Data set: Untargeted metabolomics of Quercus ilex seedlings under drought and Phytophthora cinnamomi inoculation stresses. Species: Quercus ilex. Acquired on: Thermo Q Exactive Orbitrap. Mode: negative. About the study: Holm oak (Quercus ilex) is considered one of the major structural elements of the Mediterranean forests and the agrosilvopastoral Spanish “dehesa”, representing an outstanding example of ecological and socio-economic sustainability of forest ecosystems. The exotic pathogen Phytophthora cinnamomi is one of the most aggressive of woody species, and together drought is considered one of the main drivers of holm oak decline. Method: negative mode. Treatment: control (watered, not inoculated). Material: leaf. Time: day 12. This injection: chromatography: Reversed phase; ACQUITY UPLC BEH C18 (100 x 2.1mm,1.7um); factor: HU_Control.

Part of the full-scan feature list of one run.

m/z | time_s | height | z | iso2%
113.9887 | 446 | 8.4e6 | - | -
185.1181 | 447 | 1.7e8 | 1 | 1
253.1055 | 447 | 1.7e7 | 1 | 1
537.2336 | 447 | 1.1e7 | 1 | 6
113.9887 | 448 | 8.4e6 | - | -
96.9695 | 449 | 2.3e7 | - | -
116.9284 | 450 | 1.7e7 | - | -
521.2234 | 452 | 2.5e7 | 1 | 5
113.9887 | 452 | 8.5e6 | - | -
116.9283 | 453 | 1.7e7 | - | -
505.2289 | 453 | 1.1e7 | 1 | 4
613.1918 | 453 | 9.4e6 | 1 | 9
493.2291 | 455 | 5.5e7 | 1 | 5
561.2158 | 455 | 1.1e7 | 1 | 6
96.9695 | 457 | 2.4e7 | - | -
113.9887 | 457 | 8.9e6 | - | -
443.1530 | 458 | 1.4e7 | 1 | 4
375.1658 | 458 | 5.5e7 | 1 | 3
113.9887 | 459 | 9.1e6 | - | -
493.2293 | 462 | 1.2e8 | 1 | 5
561.2158 | 462 | 2.8e7 | 1 | 4
130.9440 | 464 | 9.6e6 | 1 | -
361.1865 | 465 | 2.2e7 | 1 | 3
113.9887 | 465 | 8.8e6 | - | -
615.3016 | 466 | 9.8e6 | 1 | 9
100.9335 | 469 | 1.4e7 | - | -
96.9695 | 471 | 2.4e7 | - | -
113.9887 | 471 | 9.1e6 | - | -
507.2439 | 472 | 1.7e7 | 1 | 6
130.9440 | 472 | 1.0e7 | - | -
130.9440 | 475 | 1.0e7 | - | -
113.9887 | 475 | 9.0e6 | - | -
407.3011 | 476 | 1.8e7 | 1 | 4
475.2885 | 476 | 9.1e6 | 1 | 4
96.9695 | 477 | 2.3e7 | - | -
227.1288 | 480 | 5.0e7 | 1 | 1
601.3224 | 481 | 1.4e7 | 1 | 9
242.1760 | 482 | 9.0e6 | 1 | -
96.9695 | 486 | 2.2e7 | - | -
130.9440 | 486 | 9.9e6 | - | -
130.9440 | 487 | 1.0e7 | - | -
543.2805 | 491 | 8.8e6 | 1 | 6
96.9695 | 491 | 2.3e7 | - | -
113.9887 | 491 | 9.0e6 | - | -
781.1768 | 492 | 8.5e6 | 1 | 13
130.9440 | 492 | 9.7e6 | - | -
130.9440 | 494 | 9.8e6 | - | -
331.2486 | 498 | 1.1e7 | 1 | 3
695.4005 | 500 | 3.1e7 | 1 | 11
763.3879 | 500 | 1.1e7 | 1 | 12
96.9695 | 501 | 2.3e7 | - | -
100.9335 | 503 | 1.9e7 | - | -
113.9887 | 503 | 9.5e6 | - | -
130.9440 | 505 | 1.2e7 | - | -
130.9440 | 506 | 1.2e7 | - | -
96.9695 | 508 | 2.3e7 | - | -
96.9695 | 510 | 2.2e7 | - | -
130.9440 | 512 | 1.2e7 | - | -
113.9887 | 512 | 9.2e6 | - | -
96.9695 | 514 | 2.3e7 | - | -
823.1874 | 515 | 1.8e7 | 1 | 15
113.9887 | 516 | 9.5e6 | - | -
130.9440 | 517 | 1.2e7 | - | -
112.9855 | 518 | 4.5e8 | 1 | -
130.9440 | 520 | 1.3e7 | - | -
391.3061 | 520 | 1.1e7 | 1 | 3
96.9695 | 520 | 2.3e7 | - | -
116.9283 | 521 | 2.1e7 | - | -
130.9440 | 522 | 1.2e7 | - | -
96.9695 | 523 | 2.2e7 | - | -
823.1874 | 524 | 1.7e7 | 1 | 15
113.9887 | 525 | 9.2e6 | - | -
100.9335 | 527 | 2.0e7 | - | -
130.9440 | 527 | 1.3e7 | - | -
113.9887 | 527 | 9.7e6 | - | -
96.9695 | 528 | 2.2e7 | - | -
113.9887 | 530 | 9.4e6 | - | -
116.9283 | 531 | 2.2e7 | - | -
130.9440 | 531 | 1.6e7 | - | -
113.9887 | 531 | 9.9e6 | - | -
174.9559 | 532 | 1.6e7 | - | -
96.9695 | 536 | 2.3e7 | - | -
841.4585 | 537 | 2.3e7 | 1 | 15
130.9439 | 540 | 1.3e7 | - | -
130.9440 | 541 | 1.2e7 | - | -
841.4586 | 542 | 2.5e7 | 1 | 15
130.9440 | 544 | 1.2e7 | - | -
113.9887 | 546 | 9.7e6 | - | -
130.9440 | 549 | 1.5e7 | - | -
96.9695 | 550 | 2.2e7 | - | -
130.9440 | 554 | 1.5e7 | - | -
113.9887 | 554 | 9.4e6 | - | -
96.9695 | 555 | 2.1e7 | - | -
112.9854 | 556 | 4.5e8 | - | -
96.9695 | 556 | 2.3e7 | - | -
130.9440 | 556 | 1.4e7 | - | -
96.9695 | 560 | 2.1e7 | - | -
113.9887 | 560 | 1.0e7 | - | -
96.9695 | 561 | 2.2e7 | - | -
130.9440 | 562 | 1.5e7 | - | -
130.9440 | 564 | 1.4e7 | - | -
96.9695 | 569 | 2.1e7 | - | -
113.9887 | 569 | 9.8e6 | - | -
130.9439 | 571 | 1.5e7 | - | -
96.9695 | 571 | 2.2e7 | - | -
113.9887 | 571 | 1.0e7 | - | -
96.9695 | 573 | 2.1e7 | - | -
96.9695 | 575 | 2.2e7 | - | -
174.9559 | 576 | 1.8e7 | - | -
112.9854 | 577 | 4.5e8 | - | -
113.9887 | 578 | 1.0e7 | - | -
100.9335 | 579 | 2.4e7 | - | -
113.9887 | 581 | 1.0e7 | - | -
96.9695 | 581 | 2.1e7 | - | -
293.2122 | 582 | 5.1e7 | 1 | 2
130.9440 | 582 | 1.6e7 | - | -
361.1992 | 582 | 8.3e6 | 1 | 3
113.9887 | 583 | 1.0e7 | - | -
130.9440 | 583 | 1.6e7 | - | -
297.1526 | 584 | 1.2e7 | 1 | 5
100.9335 | 587 | 2.8e7 | - | -
174.9559 | 587 | 1.9e7 | - | -
130.9440 | 587 | 1.7e7 | - | -
113.9887 | 592 | 1.0e7 | - | -
130.9440 | 593 | 1.6e7 | - | -
130.9440 | 594 | 1.6e7 | - | -
113.9887 | 596 | 1.0e7 | - | -
96.9695 | 596 | 2.0e7 | - | -
265.1478 | 599 | 4.8e7 | 1 | 5
721.3648 | 600 | 4.1e7 | 1 | 10
789.3520 | 600 | 1.0e7 | 1 | 11
113.9887 | 601 | 1.1e7 | - | -
311.1684 | 603 | 1.8e7 | 1 | 5
130.9440 | 604 | 1.7e7 | - | -
113.9887 | 605 | 9.8e6 | - | -
721.3647 | 605 | 2.9e7 | 1 | 10
297.2431 | 606 | 9.4e6 | 1 | 2
113.9887 | 607 | 1.0e7 | - | -
130.9440 | 608 | 1.6e7 | - | -
559.3123 | 609 | 8.1e7 | 1 | 6
627.2993 | 609 | 2.2e7 | 1 | 7
174.9559 | 610 | 1.9e7 | - | -
384.9349 | 610 | 1.1e7 | - | -
130.9440 | 612 | 1.7e7 | - | -
559.3121 | 615 | 6.7e7 | 1 | 7
627.2992 | 615 | 2.0e7 | 1 | 7
130.9440 | 616 | 1.7e7 | - | -
309.1738 | 616 | 1.6e7 | 1 | 1
113.9887 | 618 | 1.0e7 | - | -
325.1840 | 621 | 7.7e7 | 1 | 4
100.9335 | 621 | 3.0e7 | - | -
311.1684 | 621 | 1.7e7 | 1 | 5
130.9440 | 621 | 1.7e7 | - | -
561.3273 | 623 | 1.1e7 | 1 | 7
96.9695 | 624 | 2.1e7 | - | -
353.1999 | 625 | 9.2e6 | 1 | 4
113.9887 | 626 | 9.8e6 | - | -
561.3273 | 628 | 8.6e6 | 1 | 7
130.9440 | 629 | 1.7e7 | - | -
130.9440 | 630 | 1.6e7 | - | -
113.9887 | 631 | 9.2e6 | - | -
96.9695 | 631 | 2.1e7 | - | -
100.9335 | 631 | 2.9e7 | - | -
113.9887 | 632 | 1.0e7 | - | -
130.9440 | 634 | 1.5e7 | - | -
113.9887 | 635 | 9.8e6 | - | -
96.9695 | 635 | 2.1e7 | - | -
455.3526 | 637 | 1.1e7 | 1 | 6
113.9887 | 637 | 9.7e6 | - | -
130.9440 | 638 | 1.6e7 | - | -
96.9695 | 639 | 2.2e7 | - | -
113.9887 | 640 | 9.9e6 | - | -
96.9695 | 642 | 2.2e7 | - | -
293.1791 | 644 | 1.8e7 | 1 | 4
481.2568 | 644 | 8.5e6 | 1 | 4
96.9695 | 645 | 2.2e7 | - | -
130.9440 | 646 | 1.6e7 | - | -
174.9559 | 647 | 2.1e7 | - | -
113.9887 | 647 | 1.0e7 | - | -
113.9887 | 650 | 9.0e6 | - | -
96.9695 | 650 | 2.2e7 | - | -
130.9440 | 651 | 1.7e7 | - | -
100.9335 | 654 | 2.7e7 | - | -
100.9335 | 656 | 2.9e7 | - | -
130.9440 | 656 | 1.6e7 | - | -
100.9335 | 658 | 2.9e7 | - | -
96.9695 | 659 | 2.3e7 | - | -
130.9440 | 660 | 1.7e7 | - | -
174.9559 | 662 | 2.2e7 | - | -
339.1994 | 665 | 9.6e6 | 1 | 4
130.9440 | 666 | 1.7e7 | - | -
96.9695 | 667 | 2.4e7 | - | -
130.9440 | 672 | 1.4e7 | - | -
96.9695 | 676 | 2.5e7 | - | -
96.9695 | 678 | 2.5e7 | - | -
100.9335 | 679 | 2.4e7 | - | -
96.9695 | 679 | 2.6e7 | - | -
96.9695 | 681 | 2.6e7 | - | -
130.9440 | 681 | 1.3e7 | - | -
96.9695 | 684 | 2.7e7 | - | -
